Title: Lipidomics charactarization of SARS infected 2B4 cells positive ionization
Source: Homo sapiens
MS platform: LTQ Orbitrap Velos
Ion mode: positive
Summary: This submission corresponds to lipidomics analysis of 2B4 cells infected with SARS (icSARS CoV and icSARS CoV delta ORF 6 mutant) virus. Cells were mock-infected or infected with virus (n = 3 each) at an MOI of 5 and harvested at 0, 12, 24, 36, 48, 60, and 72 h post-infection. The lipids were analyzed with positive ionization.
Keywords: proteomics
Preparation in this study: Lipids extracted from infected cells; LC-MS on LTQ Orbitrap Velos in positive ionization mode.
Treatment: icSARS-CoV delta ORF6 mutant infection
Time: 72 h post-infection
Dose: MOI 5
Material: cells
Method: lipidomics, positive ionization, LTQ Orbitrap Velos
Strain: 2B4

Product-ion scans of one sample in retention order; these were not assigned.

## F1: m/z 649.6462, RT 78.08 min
strong (>30%): 365.396 631.671 632.664
medium (5-30%): 169.180 183.176 184.154 197.216 211.161 225.183 226.286 239.276 253.306 267.320 321.308 325.380 326.372 339.318 347.363 363.273 368.289 381.429 384.433 393.465 558.776 589.017 593.512 614.469 619.794

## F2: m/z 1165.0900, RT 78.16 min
strong (>30%): 862.840 863.811 890.872 891.840
medium (5-30%): 862.037 864.465 889.828

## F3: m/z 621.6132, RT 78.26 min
strong (>30%): 211.161 253.298 297.366 309.234 347.375 365.388 603.461 604.541
medium (5-30%): 127.130 169.203 197.117 239.298 267.322 337.290 366.266 392.261 408.489 429.472 495.206 503.410 527.384 537.696 561.638 565.538 576.042 577.427 585.546 605.473

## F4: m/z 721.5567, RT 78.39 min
strong (>30%): 184.024 595.405
medium (5-30%): 185.041 580.688 597.504 606.482 661.485 703.696 704.585
weak (<5%): 469.292

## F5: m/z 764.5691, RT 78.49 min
strong (>30%): 623.585 764.580
medium (5-30%): 184.086 185.024 378.327 465.372 475.383 491.320 493.431 579.653 640.604 663.423 673.598 704.663 705.574 729.470 730.590 746.695 747.680
weak (<5%): 483.413 489.205 520.632 630.001 721.823

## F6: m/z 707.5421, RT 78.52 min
strong (>30%): 184.076
medium (5-30%): 185.118 186.104 561.590 581.369 583.574 592.398 609.476 698.381
weak (<5%): 562.519 639.966 689.754

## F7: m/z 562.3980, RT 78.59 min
strong (>30%): 544.576 545.577
medium (5-30%): 132.157 162.181 245.240 247.215 250.252 251.261 264.288 266.263 276.248 325.790 338.241 341.158 501.580 502.671 506.668 509.347 520.539 527.286 528.473 541.101 543.916 547.199 554.063
weak (<5%): 316.325 445.369 488.206

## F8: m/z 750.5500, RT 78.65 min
strong (>30%): 364.237 387.257 390.234 392.307 732.658
medium (5-30%): 184.010 359.162 361.288 609.589 707.575
weak (<5%): 626.583

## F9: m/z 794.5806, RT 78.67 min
strong (>30%): 183.993 521.440 523.472 549.573 653.549 735.503
medium (5-30%): 264.263 457.215 459.205 495.511 535.544 551.538 577.668 614.630 632.756 736.585 751.615 776.644 777.522 794.583
weak (<5%): 509.517 537.526 635.365

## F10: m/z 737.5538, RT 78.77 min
strong (>30%): 263.279 663.472 719.644
medium (5-30%): 184.065 265.284 273.219 351.224 369.210 416.405 451.960 475.375 494.527 518.342 565.591 591.633 597.381 604.347 611.455 613.580 625.671 629.861 639.600 664.559 678.801 681.736 684.639 695.687 728.730

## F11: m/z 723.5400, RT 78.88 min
strong (>30%): 599.522
medium (5-30%): 185.096 359.328 364.371 577.547 600.504 607.543 608.544 625.737 664.555 705.740 706.586 714.584
weak (<5%): 365.314 369.407 386.336 663.375

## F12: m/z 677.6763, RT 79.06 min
strong (>30%): 183.129 337.392 393.391 617.454 621.467 659.789 660.495 661.581
medium (5-30%): 141.073 169.219 184.114 197.245 211.252 213.060 253.229 267.331 277.340 281.260 282.256 291.168 293.799 325.318 375.352 537.701 565.116 595.070 603.618 665.967

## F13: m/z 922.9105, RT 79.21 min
strong (>30%): 577.574 649.727 663.598 904.628 905.738
medium (5-30%): 283.008 465.448 551.612 565.500 575.612 583.371 594.207 603.776 605.652 625.559 639.679 641.749 689.486 691.706 718.974 786.533 791.710 810.720 821.653 837.930 838.577 852.893 862.557

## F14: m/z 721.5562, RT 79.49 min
strong (>30%): 184.017 595.401 606.460 704.533
medium (5-30%): 185.009 580.697 597.519 598.773 636.524 661.551 669.079 703.509
weak (<5%): 585.345

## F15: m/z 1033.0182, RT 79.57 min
strong (>30%): 337.259 633.464 649.685 692.754 695.004 707.115 719.850 729.586 759.963 768.488 779.654 791.180 798.682 909.827 916.616 947.496 948.465 972.553 989.345 1015.040 1015.966
medium (5-30%): 717.749 750.649 781.862 932.453 934.541 936.149 950.523

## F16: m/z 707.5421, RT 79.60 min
strong (>30%): 184.020 707.543
medium (5-30%): 185.019 441.355 581.420 583.528 587.700 689.576 690.557
weak (<5%): 186.018 350.174 455.043 673.485

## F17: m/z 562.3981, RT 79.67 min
strong (>30%): 544.459 545.403
medium (5-30%): 153.006 163.066 193.151 215.263 221.101 227.106 256.131 264.325 265.259 289.201 397.165 418.307 424.374 429.879 442.495 457.446 459.195 462.424 464.520 478.386 501.291 502.411 503.121 506.237 510.241 554.159

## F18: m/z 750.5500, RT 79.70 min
strong (>30%): 364.238 387.365 390.257 732.617
medium (5-30%): 184.051 359.324 361.289 365.303 366.404 392.377 609.599 707.548

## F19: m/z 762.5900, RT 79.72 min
strong (>30%): 184.004
medium (5-30%): 185.058 185.994 577.501
weak (<5%): 378.288

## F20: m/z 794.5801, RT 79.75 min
strong (>30%): 184.000 523.539 549.553 653.566 735.595
medium (5-30%): 264.303 437.240 438.286 457.288 459.504 495.405 509.428 521.421 522.641 535.483 537.563 548.347 551.671 577.596 614.727 736.583 776.340 777.502
weak (<5%): 493.444 536.779 612.705 632.765

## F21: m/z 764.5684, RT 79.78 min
strong (>30%): 623.547
medium (5-30%): 184.170 185.079 185.993 229.781 378.355 465.555 467.301 493.442 519.492 579.684 663.499 705.517 721.552 728.781 746.651 747.611
weak (<5%): 361.167 404.365 521.546 551.627 605.712 625.685 666.845 704.512

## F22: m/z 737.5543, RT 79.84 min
strong (>30%): 263.273 613.601
medium (5-30%): 184.049 211.260 292.226 301.346 302.275 319.295 321.304 361.040 473.407 475.234 509.480 519.335 520.325 552.646 591.587 592.571 597.593 601.567 612.248 641.779 650.468 663.401 664.548 679.348 719.832 721.452

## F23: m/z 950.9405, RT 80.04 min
strong (>30%): 605.594 650.755 663.731 670.023 677.759 691.590 866.631 893.613 933.857
medium (5-30%): 283.336 284.053 298.989 345.337 353.324 374.015 570.356 647.850 649.594 651.608 653.806 705.766 801.073 831.188 849.847 865.729 881.009 894.759 934.661

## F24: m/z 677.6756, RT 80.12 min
strong (>30%): 617.414 621.516 659.991 660.631
medium (5-30%): 167.131 169.146 221.067 239.279 251.758 267.263 284.289 291.327 347.430 353.671 491.539 494.773 579.450 642.305 644.506 647.477 649.220 661.516 668.889
weak (<5%): 184.166 435.479 565.340 622.320 669.511

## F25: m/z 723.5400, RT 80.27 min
strong (>30%): 599.576
medium (5-30%): 360.402 364.239 365.348 597.310 600.674 625.620 663.555 664.630 705.778 706.569
weak (<5%): 577.537 680.465

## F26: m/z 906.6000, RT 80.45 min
strong (>30%): 605.614 606.589 607.554 821.616 889.878
medium (5-30%): 283.049 470.439 512.761 549.714 577.576 579.638 604.575 609.771 619.617 632.678 633.525 634.352 635.667 645.520 646.478 682.269 738.212 747.342 782.840 824.652 846.515 847.479 888.543

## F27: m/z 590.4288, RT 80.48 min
strong (>30%): 573.413
medium (5-30%): 572.510
weak (<5%): 266.211

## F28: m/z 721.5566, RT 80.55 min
strong (>30%): 184.107 595.316
medium (5-30%): 185.078 465.308 597.536 605.639 606.541 623.533 661.441 675.652 678.719 703.518 704.600
weak (<5%): 456.535

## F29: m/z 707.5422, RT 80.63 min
strong (>30%): 184.000
medium (5-30%): 185.061 561.608 567.058 581.420 583.758 689.663

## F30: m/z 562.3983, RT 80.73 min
strong (>30%): 544.441
medium (5-30%): 145.183 175.996 307.354 321.704 324.256 325.199 330.241 335.267 374.294 377.457 426.383 439.353 455.473 475.350 490.437 502.733 509.570 519.012 519.634 527.664 545.428 552.673 554.802
weak (<5%): 265.292 291.015 299.286 386.221

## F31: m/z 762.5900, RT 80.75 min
strong (>30%): 184.014
medium (5-30%): 185.064 186.046 577.573 744.320
weak (<5%): 378.253 745.215

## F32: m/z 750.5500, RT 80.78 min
strong (>30%): 364.218 387.236 390.233 392.333
medium (5-30%): 184.071 359.241 361.300 365.201 609.561 626.540 707.570 732.551 733.518
weak (<5%): 185.008

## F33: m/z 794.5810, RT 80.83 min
strong (>30%): 184.048 521.436 523.565 549.469 653.582 735.625
medium (5-30%): 185.116 264.253 437.259 457.264 459.300 464.274 493.335 495.526 509.391 512.445 522.422 535.597 537.663 551.721 611.637 614.782 632.727 689.066 736.742 776.623 777.652
weak (<5%): 616.772

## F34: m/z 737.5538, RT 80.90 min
strong (>30%): 263.278 613.548 719.667 720.597
medium (5-30%): 184.139 271.281 273.166 275.267 283.123 297.298 301.197 367.360 399.425 455.456 473.483 519.414 559.535 597.560 601.601 611.699 622.302 625.647 632.690 655.531 663.486 678.604 679.521 694.451

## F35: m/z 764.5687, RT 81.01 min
strong (>30%): 184.099 378.296 623.575
medium (5-30%): 185.094 186.222 387.375 409.155 463.272 493.460 517.510 519.558 521.552 577.594 579.584 603.647 605.596 618.546 619.741 640.634 663.667 677.585 690.396 705.553 718.564 721.467 746.797
weak (<5%): 483.479 620.587

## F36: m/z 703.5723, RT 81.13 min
strong (>30%): 184.013
medium (5-30%): 364.342 365.288 685.627

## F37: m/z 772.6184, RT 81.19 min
strong (>30%): 184.013 631.546
medium (5-30%): 194.909 433.321 434.270 459.177 578.589 600.571 713.552 729.491 730.466 754.561 755.659

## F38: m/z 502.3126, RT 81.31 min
strong (>30%): 485.242
medium (5-30%): 264.282 361.294

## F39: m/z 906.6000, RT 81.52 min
strong (>30%): 577.619 604.542 605.652 606.507 607.692 626.591 646.618 821.576 889.767
medium (5-30%): 184.239 286.978 323.132 601.528 624.403 633.499 649.419 652.668 661.739 664.347 725.431 770.663 782.705 788.883 789.861 844.762 847.677 848.489 877.565

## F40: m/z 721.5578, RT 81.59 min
strong (>30%): 184.027 595.418 606.439
medium (5-30%): 185.013 403.933 469.330 497.417 580.546 596.359 597.633 661.575 703.482 704.494
weak (<5%): 482.347

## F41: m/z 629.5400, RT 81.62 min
strong (>30%): 341.318 342.296
medium (5-30%): 267.290 271.207 289.268 343.299 345.266

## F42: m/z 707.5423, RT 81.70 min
strong (>30%): 183.980 185.141
medium (5-30%): 421.507 447.445 561.667 581.563 583.748 592.398 689.521
weak (<5%): 593.321 606.466

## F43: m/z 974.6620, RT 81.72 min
strong (>30%): 627.841 655.693 812.844 838.802 889.858
medium (5-30%): 246.199 313.970 347.948 409.366 428.292 591.627 605.528 649.858 675.693 718.694 789.192 854.328 887.681 917.449

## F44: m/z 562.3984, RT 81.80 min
strong (>30%): 527.439 544.535
medium (5-30%): 180.202 181.227 190.078 205.262 243.242 261.762 279.271 280.316 283.157 290.348 320.277 336.284 356.279 390.462 450.359 465.455 475.298 477.184 484.453 488.347 489.817 491.374 503.374 520.492 539.962 545.558

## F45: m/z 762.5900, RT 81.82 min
strong (>30%): 184.020
medium (5-30%): 185.076 186.041 577.553 621.668

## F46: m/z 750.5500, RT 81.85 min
strong (>30%): 364.248 387.323 390.254 392.325 732.619
medium (5-30%): 184.111 185.040 361.340 365.158 366.283 609.660 626.703 707.613 714.970
weak (<5%): 652.529

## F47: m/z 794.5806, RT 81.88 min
strong (>30%): 184.031 521.428 523.441 549.564 653.569 735.563
medium (5-30%): 264.230 457.294 459.315 463.243 495.525 509.539 535.552 537.530 551.525 577.533 614.742 632.812 736.708 751.627 776.712 777.734
weak (<5%): 184.958 198.942

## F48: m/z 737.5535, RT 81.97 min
strong (>30%): 263.278 613.564
medium (5-30%): 184.073 301.270 332.202 378.328 402.254 449.233 475.297 495.559 519.176 533.569 554.677 591.656 601.677 602.518 608.471 611.544 650.297 663.450 664.667 673.629 692.613 695.396 703.386 719.696 720.566 728.933

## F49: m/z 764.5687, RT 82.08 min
strong (>30%): 623.629
medium (5-30%): 184.115 186.231 378.277 493.391 507.516 521.486 579.503 612.853 663.535 705.614 746.678 747.627
weak (<5%): 624.857 641.480 659.519 688.632

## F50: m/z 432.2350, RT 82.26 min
strong (>30%): 415.242
medium (5-30%): 154.143 320.865 322.944 414.279
weak (<5%): 275.847 372.432

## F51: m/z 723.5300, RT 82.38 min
strong (>30%): 599.549
medium (5-30%): 249.249 359.330 364.367 386.318 597.480 600.284 608.530 625.487 663.201 664.580 681.585 705.491 706.574 714.653
weak (<5%): 289.210 330.323 648.581
